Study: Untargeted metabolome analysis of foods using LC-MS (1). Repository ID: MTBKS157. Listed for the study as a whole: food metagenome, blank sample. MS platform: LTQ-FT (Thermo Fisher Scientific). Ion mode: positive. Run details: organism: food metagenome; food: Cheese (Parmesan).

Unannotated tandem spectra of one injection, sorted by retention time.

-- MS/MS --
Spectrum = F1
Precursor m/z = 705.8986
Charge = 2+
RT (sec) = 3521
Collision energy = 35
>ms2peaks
938.396,"1.000"
473.357,"0.831"
920.507,"0.223"
640.368,"0.177"
939.492,"0.138"
839.394,"0.128"
544.353,"0.085"
867.560,"0.082"
968.663,"0.077"
572.542,"0.075"

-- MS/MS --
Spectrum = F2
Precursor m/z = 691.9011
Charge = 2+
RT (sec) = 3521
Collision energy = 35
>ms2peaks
473.313,"1.000"
910.410,"0.992"
911.454,"0.385"
892.529,"0.359"
626.526,"0.305"
474.388,"0.190"
811.349,"0.128"
617.556,"0.121"
893.613,"0.115"
572.401,"0.114"

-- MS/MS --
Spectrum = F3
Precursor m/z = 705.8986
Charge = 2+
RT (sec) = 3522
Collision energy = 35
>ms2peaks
938.396,"1.000"
473.378,"0.938"
939.479,"0.491"
920.538,"0.280"
474.488,"0.189"
640.959,"0.160"
695.017,"0.127"
631.430,"0.122"
839.406,"0.120"
921.579,"0.102"

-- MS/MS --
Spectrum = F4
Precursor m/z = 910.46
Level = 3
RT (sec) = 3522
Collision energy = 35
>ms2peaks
892.458,"1.000"
725.439,"0.370"
496.368,"0.269"
811.267,"0.261"
516.286,"0.164"
624.423,"0.110"
707.539,"0.104"
413.316,"0.092"
767.436,"0.083"
498.491,"0.076"

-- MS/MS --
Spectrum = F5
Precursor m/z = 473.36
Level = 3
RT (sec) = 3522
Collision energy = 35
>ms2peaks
376.350,"1.000"
360.280,"0.638"
245.147,"0.341"
279.172,"0.289"
342.151,"0.170"
455.373,"0.124"
217.257,"0.090"
195.105,"0.042"
427.367,"0.030"
385.902,"0.020"

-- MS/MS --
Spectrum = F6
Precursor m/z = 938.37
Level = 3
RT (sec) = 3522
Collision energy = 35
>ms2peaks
920.606,"1.000"
725.484,"0.982"
624.483,"0.658"
903.606,"0.387"
707.341,"0.348"
740.732,"0.211"
708.318,"0.150"
902.509,"0.075"
496.686,"0.069"
607.577,"0.069"

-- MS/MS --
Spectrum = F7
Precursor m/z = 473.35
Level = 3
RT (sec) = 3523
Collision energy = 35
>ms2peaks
376.340,"1.000"
360.310,"0.377"
342.201,"0.363"
245.078,"0.317"
455.550,"0.221"
386.395,"0.157"
279.037,"0.128"
427.441,"0.103"
195.307,"0.090"
217.090,"0.088"

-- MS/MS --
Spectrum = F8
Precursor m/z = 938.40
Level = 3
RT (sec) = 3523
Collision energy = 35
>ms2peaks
920.499,"1.000"
725.336,"0.679"
707.511,"0.324"
544.456,"0.302"
839.532,"0.174"
561.941,"0.149"
903.414,"0.137"
478.442,"0.105"
921.570,"0.104"
689.477,"0.096"

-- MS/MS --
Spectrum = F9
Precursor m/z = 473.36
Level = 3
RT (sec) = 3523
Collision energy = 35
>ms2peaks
376.339,"1.000"
360.342,"0.735"
279.216,"0.337"
245.183,"0.283"
342.188,"0.107"
455.374,"0.086"
427.514,"0.067"
195.218,"0.033"
272.847,"0.029"
386.454,"0.026"

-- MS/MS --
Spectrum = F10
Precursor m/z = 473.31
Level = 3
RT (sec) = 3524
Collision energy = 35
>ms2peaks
376.273,"1.000"
360.256,"0.734"
245.095,"0.315"
342.170,"0.285"
279.217,"0.171"
386.436,"0.110"
455.410,"0.106"
427.347,"0.088"
217.076,"0.064"
358.395,"0.043"

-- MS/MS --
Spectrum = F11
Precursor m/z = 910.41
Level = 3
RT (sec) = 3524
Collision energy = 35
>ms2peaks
892.509,"1.000"
811.358,"0.367"
725.555,"0.310"
707.505,"0.302"
893.693,"0.136"
624.327,"0.134"
866.458,"0.128"
875.610,"0.099"
714.447,"0.086"
689.484,"0.072"

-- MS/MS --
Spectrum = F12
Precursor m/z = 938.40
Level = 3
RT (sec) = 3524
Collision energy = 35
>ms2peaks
920.613,"1.000"
725.413,"0.844"
707.462,"0.645"
839.646,"0.378"
544.329,"0.252"
496.600,"0.226"
740.045,"0.181"
608.266,"0.175"
902.268,"0.151"
524.987,"0.120"

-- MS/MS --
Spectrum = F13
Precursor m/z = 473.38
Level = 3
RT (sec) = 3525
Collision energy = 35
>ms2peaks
376.348,"1.000"
360.300,"0.722"
245.098,"0.355"
342.289,"0.345"
279.242,"0.176"
455.338,"0.158"
427.529,"0.068"
361.378,"0.053"
386.369,"0.051"
195.042,"0.035"

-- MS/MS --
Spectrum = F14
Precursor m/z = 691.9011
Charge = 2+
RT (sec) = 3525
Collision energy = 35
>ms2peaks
473.375,"1.000"
910.414,"0.970"
911.427,"0.498"
892.469,"0.381"
626.487,"0.362"
474.450,"0.283"
893.604,"0.246"
617.539,"0.128"
811.260,"0.113"
572.417,"0.100"

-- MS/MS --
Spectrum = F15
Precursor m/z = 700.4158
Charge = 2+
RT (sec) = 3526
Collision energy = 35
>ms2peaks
838.508,"1.000"
1169.375,"0.856"
1001.496,"0.562"
583.349,"0.562"
561.261,"0.539"
582.269,"0.519"
398.203,"0.398"
805.263,"0.360"
753.218,"0.259"
774.713,"0.257"

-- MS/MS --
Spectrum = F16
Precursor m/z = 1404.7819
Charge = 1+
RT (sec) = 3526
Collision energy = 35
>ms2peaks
1291.750,"1.000"
1360.827,"0.967"
1386.887,"0.379"
904.571,"0.215"
1245.755,"0.139"
1247.953,"0.131"
889.655,"0.111"
1273.736,"0.100"
1342.753,"0.069"
932.616,"0.060"

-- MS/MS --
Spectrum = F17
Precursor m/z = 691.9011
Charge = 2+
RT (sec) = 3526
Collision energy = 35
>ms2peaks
473.372,"1.000"
911.437,"0.942"
474.379,"0.702"
910.473,"0.571"
912.362,"0.464"
627.151,"0.416"
893.519,"0.301"
894.618,"0.239"
892.520,"0.202"
674.612,"0.192"

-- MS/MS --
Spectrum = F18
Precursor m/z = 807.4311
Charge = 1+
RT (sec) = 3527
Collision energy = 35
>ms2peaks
360.185,"1.000"
692.277,"0.632"
523.337,"0.482"
693.320,"0.349"
361.270,"0.182"
448.121,"0.153"
245.143,"0.121"
524.388,"0.119"
622.345,"0.106"
664.121,"0.086"

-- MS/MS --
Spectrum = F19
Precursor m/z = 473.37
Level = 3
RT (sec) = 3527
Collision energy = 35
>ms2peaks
376.344,"1.000"
360.341,"0.702"
342.218,"0.338"
245.124,"0.297"
279.123,"0.277"
455.370,"0.168"
427.478,"0.090"
377.502,"0.086"
195.152,"0.068"
217.136,"0.058"

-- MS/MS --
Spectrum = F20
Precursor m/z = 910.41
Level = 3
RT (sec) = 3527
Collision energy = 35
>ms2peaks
892.583,"1.000"
725.538,"0.383"
707.552,"0.289"
811.360,"0.200"
478.424,"0.136"
624.493,"0.101"
496.426,"0.096"
516.320,"0.095"
514.590,"0.080"
694.427,"0.068"

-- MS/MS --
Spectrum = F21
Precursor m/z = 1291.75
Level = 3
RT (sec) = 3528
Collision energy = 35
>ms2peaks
1247.700,"1.000"
1144.843,"0.539"
1273.871,"0.445"
904.675,"0.161"
776.604,"0.132"
1100.709,"0.111"
833.375,"0.079"
932.683,"0.079"
1274.774,"0.072"
805.436,"0.057"

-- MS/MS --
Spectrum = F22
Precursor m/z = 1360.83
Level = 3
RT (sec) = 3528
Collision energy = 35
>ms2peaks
1247.739,"1.000"
1316.929,"0.484"
860.640,"0.245"
1201.905,"0.192"
1342.782,"0.173"
1343.735,"0.099"
889.696,"0.094"
761.442,"0.083"
946.621,"0.083"
1298.876,"0.083"

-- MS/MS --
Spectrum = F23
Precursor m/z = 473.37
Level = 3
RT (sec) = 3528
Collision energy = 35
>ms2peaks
376.347,"1.000"
360.244,"0.559"
245.166,"0.243"
279.146,"0.188"
343.364,"0.162"
246.179,"0.127"
361.107,"0.087"
342.372,"0.081"
377.491,"0.075"
456.660,"0.048"

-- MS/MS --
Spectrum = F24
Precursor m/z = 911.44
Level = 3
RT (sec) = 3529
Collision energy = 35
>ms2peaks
893.591,"1.000"
726.539,"0.457"
707.554,"0.320"
892.563,"0.319"
812.344,"0.270"
624.473,"0.220"
499.087,"0.171"
712.376,"0.133"
609.441,"0.106"
398.222,"0.105"

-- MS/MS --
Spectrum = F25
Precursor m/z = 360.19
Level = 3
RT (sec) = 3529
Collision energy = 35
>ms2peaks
245.105,"1.000"
217.178,"0.055"

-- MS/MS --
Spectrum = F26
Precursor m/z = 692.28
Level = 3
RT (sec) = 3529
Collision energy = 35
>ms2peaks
545.147,"1.000"
448.154,"0.898"
664.330,"0.853"
419.502,"0.095"
430.291,"0.080"
529.626,"0.070"
469.421,"0.068"

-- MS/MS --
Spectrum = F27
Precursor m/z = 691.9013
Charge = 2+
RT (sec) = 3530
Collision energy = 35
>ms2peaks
473.374,"1.000"
910.413,"0.970"
911.446,"0.512"
892.469,"0.338"
626.575,"0.337"
474.389,"0.292"
893.515,"0.167"
674.251,"0.130"
811.314,"0.112"
572.342,"0.090"

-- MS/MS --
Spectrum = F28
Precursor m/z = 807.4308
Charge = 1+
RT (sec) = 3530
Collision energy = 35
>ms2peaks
360.161,"1.000"
692.221,"0.919"
523.325,"0.444"
448.234,"0.167"
245.008,"0.152"
664.251,"0.126"
693.338,"0.121"
545.220,"0.101"
524.281,"0.060"
361.305,"0.057"

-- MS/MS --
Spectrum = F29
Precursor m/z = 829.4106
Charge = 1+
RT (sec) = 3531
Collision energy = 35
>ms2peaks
732.498,"1.000"
686.485,"0.185"
733.525,"0.114"
585.450,"0.084"
714.470,"0.077"
545.365,"0.041"
785.580,"0.036"
767.582,"0.028"
382.180,"0.026"
644.553,"0.026"

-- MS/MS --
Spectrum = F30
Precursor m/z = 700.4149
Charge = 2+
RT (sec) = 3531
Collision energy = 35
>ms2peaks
582.262,"1.000"
838.466,"0.719"
583.267,"0.712"
1001.523,"0.445"
1169.331,"0.300"
561.283,"0.289"
839.483,"0.265"
398.262,"0.209"
775.044,"0.174"
785.885,"0.106"

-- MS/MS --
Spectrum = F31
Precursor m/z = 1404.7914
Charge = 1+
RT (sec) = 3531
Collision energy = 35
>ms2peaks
1360.799,"1.000"
1291.919,"0.940"
1386.856,"0.436"
904.702,"0.165"
1247.707,"0.128"
889.696,"0.125"
1245.887,"0.124"
1291.267,"0.099"
1273.805,"0.084"
1342.798,"0.081"

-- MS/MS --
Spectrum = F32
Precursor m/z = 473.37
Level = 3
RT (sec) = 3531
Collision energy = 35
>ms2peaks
376.247,"1.000"
360.181,"0.826"
342.254,"0.508"
245.126,"0.465"
279.146,"0.289"
455.477,"0.181"
427.504,"0.134"
217.255,"0.127"
195.077,"0.100"
361.389,"0.075"

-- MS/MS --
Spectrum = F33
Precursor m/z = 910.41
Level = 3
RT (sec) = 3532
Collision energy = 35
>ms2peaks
892.588,"1.000"
811.309,"0.201"
707.571,"0.163"
725.345,"0.131"
516.207,"0.087"
624.499,"0.086"
668.623,"0.053"
663.377,"0.050"
498.334,"0.048"
514.463,"0.046"

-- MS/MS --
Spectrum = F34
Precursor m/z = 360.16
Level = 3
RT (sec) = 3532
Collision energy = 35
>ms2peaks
245.135,"1.000"
217.149,"0.087"
115.893,"0.028"

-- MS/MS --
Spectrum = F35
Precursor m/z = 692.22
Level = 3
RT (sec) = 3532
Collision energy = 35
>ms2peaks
448.037,"1.000"
545.263,"0.677"
664.400,"0.359"
663.659,"0.261"
665.068,"0.066"
285.057,"0.057"
674.410,"0.054"
343.910,"0.053"
420.393,"0.050"
529.415,"0.039"

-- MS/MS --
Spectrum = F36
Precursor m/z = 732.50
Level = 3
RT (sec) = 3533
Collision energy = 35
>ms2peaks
585.424,"1.000"
586.528,"0.084"
488.390,"0.066"
470.283,"0.056"
442.383,"0.055"
567.482,"0.030"

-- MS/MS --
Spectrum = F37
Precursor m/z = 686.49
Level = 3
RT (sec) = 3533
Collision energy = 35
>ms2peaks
442.320,"1.000"
624.470,"0.364"
501.320,"0.232"
614.522,"0.227"
470.174,"0.167"
642.588,"0.126"
402.335,"0.115"
507.956,"0.048"
443.548,"0.039"
668.431,"0.037"

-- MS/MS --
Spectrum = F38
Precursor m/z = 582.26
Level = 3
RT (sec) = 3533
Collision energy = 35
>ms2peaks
469.221,"1.000"
554.275,"0.477"
441.190,"0.084"
324.108,"0.023"

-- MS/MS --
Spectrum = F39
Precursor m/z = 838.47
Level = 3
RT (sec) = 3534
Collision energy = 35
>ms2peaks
594.468,"1.000"
577.506,"0.246"
365.253,"0.228"
609.515,"0.133"
820.377,"0.078"
337.292,"0.065"
480.638,"0.055"
462.596,"0.047"
821.450,"0.042"
527.762,"0.020"

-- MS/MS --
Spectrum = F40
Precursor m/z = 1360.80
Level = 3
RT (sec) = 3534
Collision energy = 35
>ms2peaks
1247.740,"1.000"
1316.768,"0.515"
860.583,"0.251"
1342.864,"0.224"
1343.919,"0.131"
1201.846,"0.115"
888.499,"0.094"
1203.731,"0.078"
889.768,"0.073"
1229.717,"0.073"

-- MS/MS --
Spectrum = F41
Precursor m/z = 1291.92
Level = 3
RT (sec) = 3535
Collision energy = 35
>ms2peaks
1247.893,"1.000"
1273.764,"0.875"
1144.695,"0.754"
904.566,"0.203"
932.680,"0.138"
776.543,"0.135"
805.592,"0.124"
1247.226,"0.118"
833.537,"0.110"
859.752,"0.101"

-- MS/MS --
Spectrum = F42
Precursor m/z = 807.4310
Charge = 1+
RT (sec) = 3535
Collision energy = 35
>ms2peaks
360.209,"1.000"
692.185,"0.806"
523.289,"0.426"
664.165,"0.146"
245.098,"0.135"
448.215,"0.131"
545.285,"0.106"
622.358,"0.054"
408.239,"0.049"
789.554,"0.022"

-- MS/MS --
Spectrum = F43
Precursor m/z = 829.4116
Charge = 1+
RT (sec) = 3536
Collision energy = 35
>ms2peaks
732.458,"1.000"
686.483,"0.185"
733.564,"0.130"
585.403,"0.059"
714.493,"0.057"
545.359,"0.037"
785.774,"0.033"
687.492,"0.031"
644.447,"0.023"
767.551,"0.021"

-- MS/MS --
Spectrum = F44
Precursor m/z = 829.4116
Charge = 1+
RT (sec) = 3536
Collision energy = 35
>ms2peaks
732.496,"1.000"
733.508,"0.503"
686.490,"0.185"
687.532,"0.077"
714.474,"0.068"
585.393,"0.059"
545.406,"0.053"
785.550,"0.032"
734.487,"0.027"
715.512,"0.026"

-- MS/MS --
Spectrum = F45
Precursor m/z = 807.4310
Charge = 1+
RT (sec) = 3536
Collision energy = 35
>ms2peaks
693.247,"1.000"
360.178,"0.897"
361.281,"0.650"
524.322,"0.434"
694.235,"0.412"
523.404,"0.334"
525.375,"0.187"
692.222,"0.172"
362.374,"0.155"
447.996,"0.145"

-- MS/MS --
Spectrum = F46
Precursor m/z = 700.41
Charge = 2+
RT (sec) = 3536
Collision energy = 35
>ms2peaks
583.297,"1.000"
582.278,"0.947"
838.558,"0.346"
561.194,"0.333"
686.528,"0.247"
1169.489,"0.214"
682.288,"0.206"
1001.783,"0.203"
398.037,"0.192"
1002.592,"0.173"

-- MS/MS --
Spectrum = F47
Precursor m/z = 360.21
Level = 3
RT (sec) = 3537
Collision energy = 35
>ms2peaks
245.041,"1.000"
217.188,"0.039"

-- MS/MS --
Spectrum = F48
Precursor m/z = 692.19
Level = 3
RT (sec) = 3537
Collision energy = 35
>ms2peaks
545.273,"1.000"
448.144,"0.909"
664.157,"0.439"
408.356,"0.175"
285.081,"0.143"
419.969,"0.068"
529.502,"0.050"
430.036,"0.047"
664.794,"0.045"
244.868,"0.038"

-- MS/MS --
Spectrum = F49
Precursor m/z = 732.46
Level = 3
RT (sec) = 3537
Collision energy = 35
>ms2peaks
585.436,"1.000"
488.337,"0.073"
442.261,"0.062"
586.484,"0.045"
470.272,"0.044"
670.563,"0.027"
567.380,"0.025"
547.292,"0.022"

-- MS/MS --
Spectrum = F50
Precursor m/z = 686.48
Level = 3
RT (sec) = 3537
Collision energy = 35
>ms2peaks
442.328,"1.000"
501.430,"0.336"
614.443,"0.311"
624.407,"0.303"
402.308,"0.272"
470.288,"0.133"
642.408,"0.087"
443.335,"0.049"
306.950,"0.031"
643.248,"0.030"

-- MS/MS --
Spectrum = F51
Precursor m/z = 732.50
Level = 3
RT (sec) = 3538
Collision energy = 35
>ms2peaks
585.407,"1.000"
586.489,"0.271"
442.333,"0.057"
488.390,"0.052"
470.222,"0.046"
547.362,"0.023"
567.372,"0.021"

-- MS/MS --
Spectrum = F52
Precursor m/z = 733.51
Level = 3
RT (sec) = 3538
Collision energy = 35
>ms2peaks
586.406,"1.000"
585.381,"0.364"
489.453,"0.053"
488.323,"0.052"
470.195,"0.050"
443.368,"0.035"
442.324,"0.033"
471.330,"0.031"
671.618,"0.031"
689.598,"0.022"

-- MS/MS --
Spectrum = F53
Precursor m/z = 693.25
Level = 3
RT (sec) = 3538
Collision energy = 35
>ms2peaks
545.304,"1.000"
665.757,"0.904"
546.271,"0.672"
242.494,"0.587"

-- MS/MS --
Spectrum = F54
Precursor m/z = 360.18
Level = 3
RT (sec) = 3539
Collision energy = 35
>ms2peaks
245.046,"1.000"
216.861,"0.150"
263.124,"0.070"
217.528,"0.070"

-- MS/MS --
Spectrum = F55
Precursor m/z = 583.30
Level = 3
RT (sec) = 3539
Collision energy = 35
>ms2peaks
470.158,"1.000"
469.129,"0.484"
555.314,"0.301"
554.289,"0.153"
442.334,"0.105"
441.212,"0.044"
470.912,"0.031"
357.108,"0.026"

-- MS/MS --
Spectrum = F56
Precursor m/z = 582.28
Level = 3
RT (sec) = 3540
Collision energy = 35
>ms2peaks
469.164,"1.000"
554.202,"0.273"
441.269,"0.049"

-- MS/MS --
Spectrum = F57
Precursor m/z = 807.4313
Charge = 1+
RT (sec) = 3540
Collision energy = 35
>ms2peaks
360.276,"1.000"
692.224,"0.789"
523.357,"0.487"
448.069,"0.221"
545.279,"0.164"
245.130,"0.148"
664.277,"0.105"
622.371,"0.066"
789.472,"0.031"
408.260,"0.022"

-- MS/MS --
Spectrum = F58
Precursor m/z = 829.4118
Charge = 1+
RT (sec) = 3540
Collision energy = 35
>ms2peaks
732.466,"1.000"
686.483,"0.183"
733.539,"0.133"
714.455,"0.066"
585.397,"0.065"
545.355,"0.042"
767.481,"0.032"
687.520,"0.030"
785.622,"0.024"
644.439,"0.023"

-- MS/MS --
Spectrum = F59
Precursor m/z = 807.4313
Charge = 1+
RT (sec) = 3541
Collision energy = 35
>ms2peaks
694.307,"1.000"
361.211,"0.917"
360.207,"0.582"
362.180,"0.354"
693.488,"0.299"
525.352,"0.286"
524.460,"0.279"
523.466,"0.252"
769.644,"0.178"
546.311,"0.155"

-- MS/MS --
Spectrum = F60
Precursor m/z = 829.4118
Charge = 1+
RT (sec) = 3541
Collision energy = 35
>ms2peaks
732.498,"1.000"
733.494,"0.416"
686.482,"0.151"
687.461,"0.070"
714.417,"0.065"
585.510,"0.053"
545.324,"0.049"
785.519,"0.034"
786.643,"0.028"
382.295,"0.026"
